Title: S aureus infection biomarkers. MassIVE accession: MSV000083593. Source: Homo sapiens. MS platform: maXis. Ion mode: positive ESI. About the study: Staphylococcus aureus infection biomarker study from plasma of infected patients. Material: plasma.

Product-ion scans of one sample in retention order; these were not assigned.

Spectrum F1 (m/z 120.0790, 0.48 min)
[103.0524, 100], [91.0504, 17], [120.0799, 11], [102.0462, 9], [92.0598, 7], [103.0235, 5]
[118.0621, 5], [93.0501, 4], [77.0358, 4], [104.0565, 4]

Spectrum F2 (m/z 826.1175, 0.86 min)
[622.0285, 100], [188.0698, 52], [623.0317, 16], [205.0948, 16], [189.0706, 8], [146.0583, 4]
[540.0034, 3], [624.0263, 2], [144.0785, 2]

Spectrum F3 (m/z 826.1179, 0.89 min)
[622.0287, 100], [188.0696, 41], [623.0300, 14], [205.0962, 12], [189.0699, 6], [146.0584, 5]
[540.0047, 3]

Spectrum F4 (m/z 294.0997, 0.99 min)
[101.0578, 100], [104.9977, 27], [130.0309, 20], [176.0360, 13], [125.0040, 12], [126.0081, 10]
[148.0822, 8], [177.0213, 7], [102.0601, 5], [85.0098, 4], [113.0020, 4], [148.0442, 4]
[199.0470, 4], [110.0676, 3], [85.0223, 3], [159.0112, 3], [102.0336, 3], [105.9823, 3]
[187.0837, 3], [215.0767, 3], [194.0726, 3], [158.0290, 3], [167.0615, 3], [230.0870, 3]
[83.0614, 3], [126.0572, 2], [201.0719, 2], [133.0648, 2], [183.0324, 2]

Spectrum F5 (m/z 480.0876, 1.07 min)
[217.0229, 100], [304.0546, 23], [218.0251, 11], [258.0509, 11], [182.0258, 6], [197.0482, 4]
[241.0349, 4], [141.0153, 4], [219.0187, 4], [305.0605, 4], [167.0775, 3], [126.0082, 3]
[223.1299, 3], [304.0027, 3], [199.0479, 3], [478.2057, 3]

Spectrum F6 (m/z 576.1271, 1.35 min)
[254.0330, 100], [210.0428, 32], [415.0797, 31], [228.0532, 27], [236.0230, 22], [397.0698, 21]
[327.1023, 20], [272.0408, 17], [218.0100, 15], [345.1110, 14], [255.0331, 13], [192.0316, 13]
[416.0794, 10], [105.0321, 8], [180.0641, 7], [398.0727, 6], [174.0204, 5], [371.0865, 5]
[328.1038, 5], [353.0768, 5], [201.0408, 4], [211.0423, 4], [471.0435, 4], [309.0883, 4]
[358.0592, 3], [219.0169, 3], [229.0518, 3], [256.0266, 3], [510.0588, 3], [237.0195, 3]
[372.0970, 3], [193.0345, 2], [257.0211, 2], [277.0501, 2], [453.0401, 2], [354.0818, 2]

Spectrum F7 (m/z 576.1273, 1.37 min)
[254.0326, 100], [210.0427, 27], [415.0806, 27], [228.0542, 27], [327.1016, 23], [236.0225, 20]
[397.0688, 20], [345.1103, 15], [272.0408, 15], [255.0346, 12], [218.0107, 11], [192.0331, 10]
[105.0311, 9], [398.0718, 8], [416.0817, 8], [371.0901, 6], [174.0222, 6], [353.0838, 5]
[180.0637, 5], [453.0252, 4], [211.0442, 4], [510.0469, 3], [328.1038, 3], [346.1169, 3]
[201.0458, 3], [256.0277, 3], [471.0475, 3], [309.0859, 3], [237.0258, 3], [270.0349, 2]
[358.0591, 2], [379.0615, 2], [253.9708, 2]

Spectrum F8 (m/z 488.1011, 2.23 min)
[253.0392, 100], [193.0169, 42], [268.0503, 38], [227.0457, 24], [167.0263, 22], [218.0100, 21]
[384.0735, 20], [111.0169, 19], [201.0429, 17], [126.0120, 14], [199.0507, 13], [241.0345, 11]
[121.0406, 10], [269.0518, 10], [254.0348, 9], [282.0390, 9], [125.0043, 9], [240.0271, 8]
[139.0291, 8], [194.0208, 7], [113.0277, 7], [144.0205, 7], [209.0105, 7], [140.9929, 6]
[152.0127, 6], [210.0120, 6], [352.0566, 6], [211.0265, 6], [255.0444, 6], [315.9888, 6]
[195.0205, 6], [242.0366, 6], [236.0211, 5], [228.0479, 5], [208.0637, 5], [270.0489, 5]

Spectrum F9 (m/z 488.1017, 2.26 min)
[253.0375, 100], [193.0192, 58], [111.0184, 57], [268.0497, 41], [218.0107, 39], [227.0479, 35]
[126.0096, 34], [199.0530, 22], [156.0220, 20], [201.0428, 19], [112.0209, 16], [167.0240, 15]
[124.0194, 15], [125.0015, 15], [184.0436, 14], [384.0771, 13], [239.0222, 13], [194.0210, 12]
[254.0370, 12], [250.0363, 11], [140.0154, 10], [255.0309, 10], [149.0397, 9], [209.0114, 9]
[352.0620, 8], [310.1576, 7], [193.0613, 7], [219.0151, 7], [150.0493, 6], [270.0423, 6]
[300.0715, 6], [182.0272, 6], [165.0646, 6], [85.0085, 6], [282.0692, 6], [306.0590, 6]

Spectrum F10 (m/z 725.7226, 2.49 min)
[144.1007, 100], [100.0742, 80], [100.1111, 70], [118.0836, 26], [406.0640, 26], [329.0757, 16]
[299.1707, 16], [303.0946, 14], [185.1286, 13], [145.1012, 8], [240.0638, 8], [101.1134, 7]
[242.0789, 7], [360.1201, 6], [109.0259, 6], [351.0155, 5], [126.0919, 5], [137.0589, 5]
[286.0662, 5], [109.0636, 5], [127.0339, 5], [325.0729, 4], [445.0448, 4], [127.0700, 4]
[250.0352, 4], [304.0948, 4]

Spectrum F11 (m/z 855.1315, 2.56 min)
[227.0468, 100], [384.0763, 84], [201.0434, 36], [199.0525, 35], [184.0404, 21], [428.0690, 20]
[352.0521, 19], [385.0801, 16], [167.0295, 16], [195.0200, 16], [113.0272, 14], [126.0097, 13]
[228.0483, 12], [156.0223, 10], [240.0266, 10], [167.0813, 10], [396.0450, 9], [386.0733, 8]
[350.0887, 7], [152.0150, 6], [293.0360, 6], [239.0115, 5], [324.0564, 5], [337.0392, 5]
[193.0575, 5], [202.0289, 4], [429.0787, 4], [125.0039, 4], [203.0431, 4], [265.0176, 4]
[229.0400, 4], [241.0367, 4], [318.0696, 3], [200.0572, 3], [100.0181, 3], [366.0687, 3]

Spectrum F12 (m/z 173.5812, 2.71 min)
[163.0663, 100], [128.0471, 91], [136.0549, 88], [148.0565, 71], [155.0605, 46], [135.0457, 30]
[154.0654, 25], [133.0297, 24], [134.0593, 23], [109.0343, 22], [161.0240, 19], [137.0614, 19]
[164.0675, 18], [98.0441, 17], [107.0341, 16], [134.0362, 16], [116.0458, 16], [132.0286, 14]

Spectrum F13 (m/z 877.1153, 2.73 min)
[450.0504, 100], [406.0599, 87], [351.0176, 38], [451.0546, 20], [407.0634, 15], [452.0502, 12]
[307.0440, 12], [333.0117, 6], [237.0264, 5], [449.9966, 5], [353.0143, 5], [223.0213, 5]
[408.0592, 5], [263.0204, 4], [352.0233, 4], [308.0482, 4], [388.0494, 3], [182.9938, 3]
[409.0644, 3], [270.0291, 3], [356.0241, 3], [484.0245, 3], [340.0513, 3], [282.0221, 3]
[384.0797, 2], [372.0750, 2], [271.0407, 2], [206.0172, 2], [448.0911, 2]

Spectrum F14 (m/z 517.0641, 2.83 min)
[344.1848, 100], [206.1159, 90], [313.1426, 25], [189.0906, 15], [137.0581, 10], [151.0731, 6]
[301.1427, 4], [175.0761, 4], [207.1184, 3], [345.1890, 3], [112.0186, 2], [281.1185, 2]
[206.0784, 2]

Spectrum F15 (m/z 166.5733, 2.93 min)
[148.0552, 100], [136.0542, 74], [163.0666, 69], [155.0583, 44], [161.0273, 40], [135.0475, 40]
[134.0591, 28], [128.0475, 26], [160.0426, 18], [158.0375, 17], [134.0379, 15], [137.0576, 13]
[146.0416, 11], [116.0469, 11], [154.0661, 11], [148.0200, 10], [107.0289, 10], [162.0345, 9]
[164.0716, 9], [114.0304, 9], [109.0413, 8], [144.0555, 8], [163.0270, 8], [129.0411, 8]
[132.0169, 7], [149.0549, 7], [84.9574, 7], [152.0490, 6], [156.0629, 6], [138.0584, 6]

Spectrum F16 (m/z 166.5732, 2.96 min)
[163.0660, 100], [136.0535, 66], [148.0573, 56], [155.0588, 50], [128.0482, 47], [135.0472, 39]
[109.0392, 31], [134.0584, 30], [134.0370, 22], [156.0650, 21], [161.0486, 19], [133.0346, 18]
[158.0356, 17], [146.0330, 15], [108.0264, 13], [143.0579, 12], [149.0575, 12], [165.0177, 12]

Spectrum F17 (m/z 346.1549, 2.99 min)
[245.1081, 100], [302.1666, 47], [346.1558, 34], [204.0660, 20], [231.0938, 20], [203.0620, 19]
[328.1467, 14], [205.0701, 12], [255.1109, 11], [303.1667, 10], [246.1124, 9], [300.1564, 8]
[282.1582, 8], [217.0830, 8], [206.1130, 8], [287.1336, 8], [174.0640, 7], [273.1233, 7]
[189.0866, 7], [227.1192, 6], [288.1181, 6], [344.0934, 6], [225.0966, 5], [184.0739, 5]
[329.1479, 5], [231.0529, 5], [261.0644, 5], [192.1022, 5], [227.0881, 5], [286.1333, 5]
[126.0106, 5], [229.0806, 5], [315.0663, 5], [285.1357, 5], [259.1199, 4], [189.0445, 4]

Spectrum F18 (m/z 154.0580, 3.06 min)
[127.0342, 100], [151.0340, 23], [101.0165, 21], [107.0279, 16], [141.0164, 14], [121.0420, 12]
[129.0450, 12], [109.0438, 7], [136.0540, 6], [141.0511, 6], [136.0305, 6], [113.0208, 5]
[139.0352, 4], [128.0336, 4], [115.0354, 3], [92.0043, 3], [91.0572, 3], [134.0362, 3]
[89.0360, 3]

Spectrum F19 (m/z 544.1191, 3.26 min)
[368.0879, 100], [152.0684, 52], [184.0403, 45], [369.0871, 19], [335.1031, 16], [185.0482, 15]
[122.0592, 14], [160.0416, 10], [153.0753, 7], [92.0480, 7], [544.1191, 5], [138.0554, 5]
[140.0698, 5], [170.0788, 4], [186.0550, 4], [114.0381, 3], [370.0901, 3], [320.0779, 3]
[312.1093, 3], [369.2155, 3], [202.0471, 3], [397.1486, 2], [303.0434, 2], [129.0978, 2]
[303.0741, 2], [189.0853, 2], [184.0753, 2], [402.0402, 2], [153.9866, 2], [126.0245, 2]

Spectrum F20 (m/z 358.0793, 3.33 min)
[144.0418, 100], [160.0411, 82], [114.0360, 61], [202.0480, 52], [177.0309, 45], [145.0457, 19]
[197.0691, 15], [122.0256, 14], [201.0662, 12], [195.0226, 12], [131.9925, 12], [130.0489, 11]
[259.0534, 11], [200.0354, 11], [268.1002, 9], [217.0651, 9], [161.0402, 9], [213.0680, 9]
[179.0522, 9], [189.0670, 9], [235.0173, 8], [126.0341, 8], [120.0110, 8], [131.0470, 8]
[157.0738, 8], [257.0407, 8], [245.0391, 7], [162.0418, 7], [142.0312, 7], [212.0762, 7]
[234.0148, 6], [228.0751, 6], [151.9855, 6], [113.0317, 5], [298.0457, 5], [225.0685, 5]

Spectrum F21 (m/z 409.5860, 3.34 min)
[144.0426, 100], [160.0414, 38], [186.0533, 37], [114.0352, 33], [318.0620, 31], [151.9812, 16]
[241.0336, 12], [332.1436, 11], [243.0806, 10], [245.0356, 9], [122.0271, 9], [287.0457, 8]
[141.0148, 7], [319.0689, 7], [228.0776, 6], [280.1047, 6], [187.0566, 6], [120.0109, 5]
[252.0733, 5], [215.0834, 5], [161.0439, 5], [243.0286, 5], [339.2207, 5], [154.0033, 5]
[336.0697, 4], [199.0568, 4], [113.0262, 4], [189.0731, 4], [245.0801, 4], [195.0261, 4]
[224.0004, 3], [274.0883, 3], [145.0454, 3], [218.0235, 3], [186.0270, 3], [253.0360, 3]

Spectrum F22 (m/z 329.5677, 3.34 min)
[144.0434, 100], [114.0354, 52], [160.0420, 49], [202.0484, 43], [151.9831, 23], [177.0330, 22]
[245.1039, 13], [120.0096, 12], [213.0651, 12], [197.0672, 11], [231.0596, 11], [217.0629, 9]
[122.0240, 8], [203.0562, 8], [142.0295, 8], [241.0350, 7], [205.0793, 7], [161.0374, 7]
[145.0468, 7], [174.0539, 6], [185.0698, 5], [245.0380, 5], [259.0627, 5], [189.0722, 4]
[288.1492, 4], [228.0753, 4], [226.0700, 4], [116.0474, 4], [186.0511, 4], [165.0887, 4]
[169.0714, 4], [116.0252, 4], [162.0422, 4], [153.9782, 4], [314.1320, 4], [204.0716, 3]

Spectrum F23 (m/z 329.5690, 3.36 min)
[144.0437, 100], [114.0358, 62], [160.0412, 54], [202.0494, 32], [120.0117, 18], [177.0311, 18]
[122.0242, 15], [231.0564, 10], [197.0688, 10], [151.9825, 10], [161.0399, 10], [245.1055, 9]
[145.0439, 9], [116.0488, 9], [157.0766, 6], [228.0791, 6], [245.0371, 6], [213.0683, 6]
[115.0374, 5], [241.0350, 5], [314.1302, 5], [142.0326, 5], [214.0691, 5], [126.0336, 5]
[203.0541, 5], [259.0523, 5], [162.0387, 4], [217.0633, 4], [288.1474, 4], [212.0834, 4]
[201.0504, 4], [205.0752, 4], [185.0734, 4], [179.0464, 3], [160.0125, 3], [87.0241, 3]

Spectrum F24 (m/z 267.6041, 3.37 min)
[144.0427, 100], [114.0360, 41], [160.0425, 21], [145.0465, 16], [116.0476, 14], [146.0580, 11]
[116.0699, 4], [227.0647, 4], [115.0366, 4], [142.0296, 3], [162.0372, 3], [228.0760, 3]
[87.0284, 3], [189.0677, 3], [199.0295, 3], [115.0846, 3], [200.0313, 2], [186.0529, 2]
[144.0804, 2], [171.0577, 2], [172.0426, 2]

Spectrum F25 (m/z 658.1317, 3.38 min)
[241.0296, 100], [259.0670, 43], [160.0419, 43], [202.0487, 36], [151.9847, 28], [217.0630, 24]
[499.0914, 21], [177.0284, 20], [298.0518, 20], [418.1084, 18], [380.0909, 16], [195.0247, 15]
[260.0700, 15], [242.0225, 14], [231.0760, 14], [177.9989, 13], [179.0464, 12], [114.0374, 11]
[500.0891, 10], [145.0613, 9], [120.0105, 9], [161.0420, 9], [303.0407, 8], [374.1216, 8]
[245.1155, 7], [655.3420, 6], [133.9921, 6], [378.0673, 6], [218.0609, 5]

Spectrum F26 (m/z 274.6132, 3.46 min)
[144.0433, 100], [114.0364, 31], [160.0426, 23], [145.0464, 10], [84.0780, 9], [116.0493, 8]
[130.0853, 6], [186.0515, 4], [245.0378, 4], [200.0383, 4], [228.0778, 3], [227.0734, 3]
[87.0264, 3], [201.0660, 3], [115.0448, 2], [199.0508, 2], [226.0632, 2], [128.0496, 2]
[141.1036, 2]

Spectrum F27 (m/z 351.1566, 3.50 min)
[163.0872, 100], [191.0826, 63], [205.0976, 43], [187.0864, 42], [188.0708, 38], [164.0944, 31]
[148.0753, 29], [190.0849, 27], [162.0844, 26], [177.1010, 18], [206.1055, 18], [160.0744, 14]
[149.0707, 13], [136.0764, 12], [146.0596, 12], [351.1589, 12], [207.1156, 12], [174.0930, 11]
[147.0657, 10], [192.0878, 9], [215.1175, 8], [189.1021, 8], [135.0878, 7], [161.0708, 7]
[165.0970, 7], [273.1221, 6], [333.1420, 5], [232.1174, 5], [216.0995, 4], [189.0735, 4]
[269.1288, 4], [174.0553, 4], [231.1108, 4], [96.0466, 4], [172.0777, 4], [212.0908, 4]

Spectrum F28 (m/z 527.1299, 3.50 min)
[160.0432, 100], [144.0443, 40], [186.0557, 35], [114.0381, 22], [243.0756, 17], [287.0465, 12]
[215.0812, 8], [245.0465, 8], [228.0785, 7], [270.0842, 7], [243.0303, 6], [402.1233, 6]
[244.0819, 6], [144.0189, 5], [187.0645, 5], [271.0895, 5], [116.0708, 4], [162.0403, 4]
[227.0680, 4], [350.0976, 4], [384.1008, 3], [128.0542, 3], [116.0278, 3], [161.0436, 3]
[115.9289, 3], [146.9846, 3], [280.1099, 3], [174.0464, 2], [419.1079, 2], [115.0233, 2]

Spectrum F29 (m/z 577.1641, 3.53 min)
[144.0443, 100], [186.0551, 84], [175.0715, 53], [227.0493, 45], [487.1306, 28], [195.0584, 21]
[577.1648, 19], [241.0646, 16], [229.1179, 15], [303.0435, 13], [529.1418, 12], [261.0338, 12]
[488.1340, 10], [187.0589, 10], [172.0431, 10], [183.0759, 9], [145.0471, 8], [201.1003, 6]
[228.0519, 6], [139.0863, 6], [256.0742, 5], [313.0873, 5], [157.0614, 5], [283.0749, 5]
[154.0342, 5], [331.0975, 5], [259.0526, 5], [559.1511, 4], [115.0380, 4], [273.1046, 4]
[530.1390, 4], [197.0914, 4], [441.1274, 4], [242.0655, 4], [176.0732, 3], [285.0480, 3]

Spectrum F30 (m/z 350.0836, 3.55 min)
[144.0438, 100], [160.0422, 37], [114.0364, 35], [186.0546, 18], [177.0330, 17], [145.0473, 10]
[163.0865, 9], [122.0261, 8], [131.0447, 6], [191.0816, 6], [228.0763, 5], [130.0492, 5]
[205.0971, 5], [188.0705, 5], [200.0376, 4], [164.0930, 4], [116.0487, 4], [245.0383, 4]
[235.0212, 4], [177.9986, 4], [161.0456, 3], [190.0863, 3], [162.0852, 3], [287.0485, 3]
[187.0857, 3], [187.0583, 3], [227.0682, 3], [131.9927, 3], [206.1040, 3], [148.0743, 3]
[217.0638, 2], [243.0763, 2], [142.0316, 2], [179.0491, 2], [189.0697, 2], [162.0250, 2]

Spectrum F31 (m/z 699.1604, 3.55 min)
[298.0532, 100], [243.0768, 59], [186.0549, 49], [177.0324, 34], [160.0423, 31], [223.0210, 23]
[144.0440, 22], [215.0815, 20], [402.1122, 20], [195.0262, 16], [235.0209, 13], [130.0492, 13]
[540.1237, 12], [287.0487, 12], [299.0551, 10], [312.0987, 9], [244.0802, 9], [300.0505, 8]
[177.9987, 8], [122.0267, 6], [179.0484, 6], [187.0580, 5], [403.1148, 4], [465.0926, 4]
[369.1211, 4], [153.9983, 4], [114.0361, 4], [161.0430, 3], [419.1029, 3], [178.0346, 3]
[145.0588, 3], [541.1245, 3], [216.0856, 2], [273.0319, 2], [260.1030, 2], [384.1009, 2]

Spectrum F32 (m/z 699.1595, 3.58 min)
[298.0515, 100], [243.0765, 71], [186.0539, 59], [177.0320, 42], [160.0419, 36], [144.0438, 33]
[223.0211, 25], [215.0811, 24], [195.0241, 22], [235.0210, 22], [402.1121, 20], [130.0492, 18]
[287.0494, 16], [299.0556, 13], [178.0000, 13], [540.1235, 13], [244.0779, 12], [187.0547, 11]
[122.0247, 9], [114.0355, 7], [300.0551, 6], [216.0871, 6], [260.0998, 5], [403.1133, 5]
[288.0480, 5], [179.0425, 5], [145.0604, 5], [384.1010, 4], [312.0969, 4], [369.1166, 4]
[116.0681, 4], [273.0276, 3], [224.0215, 3], [131.0434, 3], [151.9834, 3], [161.0456, 3]

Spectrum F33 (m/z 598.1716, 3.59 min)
[160.0417, 100], [259.0542, 88], [418.1067, 61], [217.0636, 58], [128.0518, 52], [144.0427, 48]
[202.0500, 43], [374.1147, 33], [332.0763, 30], [186.0535, 29], [303.0469, 27], [318.0633, 23]
[244.1079, 21], [242.0919, 21], [114.0340, 19], [350.0942, 19], [419.1037, 16], [203.0815, 15]
[187.0583, 14], [220.0784, 14], [174.0576, 13], [189.0708, 12], [199.0867, 11], [218.0690, 11]
[213.0721, 11], [261.0594, 10], [285.1243, 10], [330.1222, 10], [228.0810, 10], [197.0764, 10]
[260.0573, 9], [552.1676, 9], [360.0952, 9], [258.0659, 9], [141.0207, 9], [252.0749, 8]

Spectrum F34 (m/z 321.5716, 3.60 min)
[144.0434, 100], [114.0359, 33], [160.0420, 28], [186.0545, 12], [145.0467, 10], [120.0102, 8]
[151.9827, 6], [228.0755, 5], [122.0255, 5], [116.0483, 5], [227.0690, 3], [142.0313, 3]
[245.0380, 3], [161.0439, 3], [287.0488, 3], [200.0377, 2], [115.0382, 2], [241.0331, 2]
[87.0254, 2]

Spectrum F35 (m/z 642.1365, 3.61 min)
[241.0307, 100], [186.0542, 70], [243.0760, 56], [160.0419, 50], [144.0433, 47], [402.1110, 30]
[151.9825, 29], [287.0482, 24], [215.0811, 24], [483.1000, 15], [195.0246, 11], [243.0264, 10]
[244.0797, 9], [242.0322, 9], [122.0258, 7], [228.0762, 7], [114.0358, 7], [187.0569, 7]
[403.1147, 7], [145.0480, 5], [384.1009, 5], [364.0945, 5], [120.0103, 5], [362.0803, 5]
[116.0698, 4], [484.1020, 4], [161.0445, 4], [177.9980, 4], [270.0875, 4], [288.0500, 4]
[153.9977, 3], [245.0395, 3], [216.0858, 3], [153.9800, 3], [179.0486, 2], [360.1030, 2]

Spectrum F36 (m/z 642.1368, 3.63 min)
[241.0310, 100], [186.0542, 78], [160.0418, 67], [243.0754, 54], [144.0435, 50], [151.9828, 31]
[402.1124, 29], [287.0473, 25], [215.0799, 24], [243.0265, 13], [195.0229, 12], [483.0989, 12]
[122.0266, 11], [242.0328, 11], [228.0750, 10], [403.1158, 10], [114.0364, 8], [187.0545, 8]
[244.0765, 7], [362.0781, 6], [360.1003, 5], [145.0462, 5], [270.0857, 5], [384.0949, 5]
[120.0122, 5], [153.9973, 5], [288.0494, 4], [364.0969, 4], [153.9762, 4], [161.0435, 4]
[152.9841, 3], [216.0857, 3], [179.0461, 3], [177.9973, 3], [245.0381, 3], [217.0660, 3]

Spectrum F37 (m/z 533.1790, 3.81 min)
[158.0543, 100], [132.0755, 38], [144.0446, 16], [160.0436, 11], [186.0546, 11], [374.1476, 6]
[243.0728, 5], [112.0500, 5], [224.0563, 5], [287.0455, 5], [159.0569, 4], [158.0240, 4]
[358.0792, 4], [281.1080, 4], [316.9904, 3], [233.0937, 3], [218.0271, 3]

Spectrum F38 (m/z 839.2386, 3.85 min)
[376.1313, 100], [174.0572, 68], [160.0414, 41], [420.1212, 27], [377.1344, 20], [186.0536, 11]
[128.0515, 11], [203.0805, 11], [330.1259, 10], [244.1073, 9], [144.0432, 8], [421.1242, 6]
[402.1111, 6], [175.0605, 5], [378.1310, 5], [161.0444, 3], [176.0541, 3], [146.0620, 2]

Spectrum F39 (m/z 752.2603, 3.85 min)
[376.1285, 100], [174.0558, 96], [301.1149, 81], [283.1049, 72], [160.0400, 55], [377.1315, 20]
[128.0509, 20], [420.1193, 19], [333.1416, 17], [186.0523, 17], [302.1182, 15], [144.0416, 15]
[244.1060, 14], [203.0789, 14], [241.0946, 13], [284.1075, 13], [330.1234, 12], [175.0589, 9]
[402.1056, 8], [255.1101, 7], [378.1256, 5], [421.1230, 5], [161.0433, 4], [176.0508, 4]
[334.1438, 4], [146.0615, 3], [315.1325, 3], [229.0941, 3], [114.0351, 3], [187.0556, 3]
[245.1083, 3], [331.1267, 3], [242.0983, 3], [218.0453, 3], [303.1267, 2], [226.0730, 2]

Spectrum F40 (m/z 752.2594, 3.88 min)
[376.1312, 100], [174.0573, 83], [160.0415, 45], [301.1174, 29], [420.1221, 21], [377.1351, 20]
[128.0514, 14], [203.0810, 12], [186.0543, 12], [244.1073, 11], [283.1058, 11], [144.0428, 11]
[330.1249, 10], [255.1121, 8], [333.1429, 7], [175.0595, 7], [378.1316, 6], [421.1239, 6]
[402.1116, 5], [302.1189, 5], [161.0437, 3], [176.0553, 3], [162.0383, 2], [331.1312, 2]
[245.1075, 2], [261.0855, 2], [284.1091, 2]
